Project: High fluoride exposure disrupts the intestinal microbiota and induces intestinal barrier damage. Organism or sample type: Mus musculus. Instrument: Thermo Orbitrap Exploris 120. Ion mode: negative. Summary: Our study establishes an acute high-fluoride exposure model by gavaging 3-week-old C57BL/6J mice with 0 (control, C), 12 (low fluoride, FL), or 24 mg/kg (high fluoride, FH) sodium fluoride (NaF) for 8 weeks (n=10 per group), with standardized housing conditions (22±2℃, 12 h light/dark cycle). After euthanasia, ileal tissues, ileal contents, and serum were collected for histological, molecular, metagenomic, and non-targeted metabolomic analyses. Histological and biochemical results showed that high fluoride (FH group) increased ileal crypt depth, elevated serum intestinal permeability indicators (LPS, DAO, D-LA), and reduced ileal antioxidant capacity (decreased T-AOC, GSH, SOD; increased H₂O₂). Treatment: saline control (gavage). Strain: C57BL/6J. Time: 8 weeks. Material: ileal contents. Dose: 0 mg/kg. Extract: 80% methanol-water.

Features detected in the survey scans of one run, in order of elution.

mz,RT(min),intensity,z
448.306,4.54,6.9e5,-
453.039,4.54,5.5e5,-
453.540,4.54,5.3e5,-
181.071,4.54,4.8e5,-
365.033,4.54,4.6e5,-
476.270,4.54,4.3e5,-
113.573,4.54,3.9e5,-
829.546,4.55,1.8e6,1
501.762,4.55,7.5e5,-
607.129,4.55,5.9e5,-
910.049,4.55,5.0e5,-
554.346,4.55,4.1e5,-
505.316,4.55,4.0e5,-
561.316,4.55,2.3e6,1
385.131,4.55,1.2e6,1
893.575,4.55,7.6e5,1
534.314,4.55,7.2e5,-
540.335,4.55,4.8e5,-
891.491,4.56,3.2e6,1
389.162,4.56,4.4e5,-
439.224,4.56,1.5e6,-
521.184,4.56,1.5e6,1
807.505,4.56,1.2e6,1
90.171,4.56,7.3e5,-
909.609,4.56,6.2e5,1
457.296,4.56,5.5e5,-
560.271,4.56,5.1e5,-
687.331,4.56,4.9e5,-
874.609,4.57,7.0e5,-
503.173,4.57,6.8e5,-
457.225,4.57,6.1e5,-
501.321,4.57,1.9e6,1
957.504,4.57,1.8e6,1
511.327,4.57,1.7e6,1
465.322,4.57,1.3e6,1
523.200,4.57,1.3e6,-
809.518,4.57,8.8e5,1
295.609,4.57,8.5e5,-
503.300,4.57,8.1e5,1
517.282,4.57,7.5e5,-
286.604,4.57,5.4e5,-
968.693,4.58,1.3e6,1
441.240,4.58,7.8e5,-
452.301,4.58,6.7e5,-
461.290,4.58,5.5e5,-
647.342,4.58,4.9e5,-
342.174,4.58,4.6e5,-
195.811,4.58,4.3e5,-
557.206,4.58,4.0e5,-
469.279,4.58,1.8e6,-
695.510,4.58,1.3e6,-
475.267,4.58,1.3e6,-
587.231,4.58,6.4e5,-
316.632,4.58,4.6e5,-
661.275,4.59,8.4e5,-
454.321,4.59,8.1e5,-
569.331,4.59,6.8e5,-
323.199,4.59,6.0e5,-
549.306,4.59,5.2e5,-
837.548,4.59,2.0e6,1
911.501,4.59,8.3e5,-
505.210,4.59,7.6e5,-
906.574,4.59,5.2e5,-
387.147,4.59,4.7e5,-
453.242,4.60,3.2e6,-
815.061,4.60,1.8e6,-
425.289,4.60,1.4e6,1
453.350,4.60,9.0e5,-
454.235,4.60,4.8e5,-
823.563,4.60,4.5e5,-
113.320,4.60,4.0e5,-
470.275,4.60,2.9e6,-
90.842,4.60,2.1e6,-
113.322,4.60,1.1e6,-
824.066,4.60,9.6e5,-
453.218,4.60,8.5e5,-
783.470,4.60,7.1e5,-
497.311,4.60,6.7e5,-
109.724,4.60,5.5e5,-
844.026,4.60,5.4e5,-
520.363,4.60,5.2e5,-
453.537,4.60,7.5e5,-
203.894,4.60,5.7e5,-
947.608,4.60,4.7e5,-
946.606,4.60,4.6e5,-
430.225,4.60,4.3e5,-
489.232,4.61,7.3e5,-
257.082,4.61,5.3e5,-
386.236,4.61,3.9e5,-
109.836,4.61,3.9e5,-
538.320,4.61,2.1e6,1
109.725,4.61,7.9e5,-
453.029,4.61,6.0e5,-
523.221,4.61,5.6e5,-
483.295,4.61,5.5e5,-
373.132,4.62,3.1e6,-
478.316,4.62,2.8e6,-
886.602,4.62,9.2e5,1
335.059,4.62,6.3e5,-
737.519,4.62,4.9e5,-
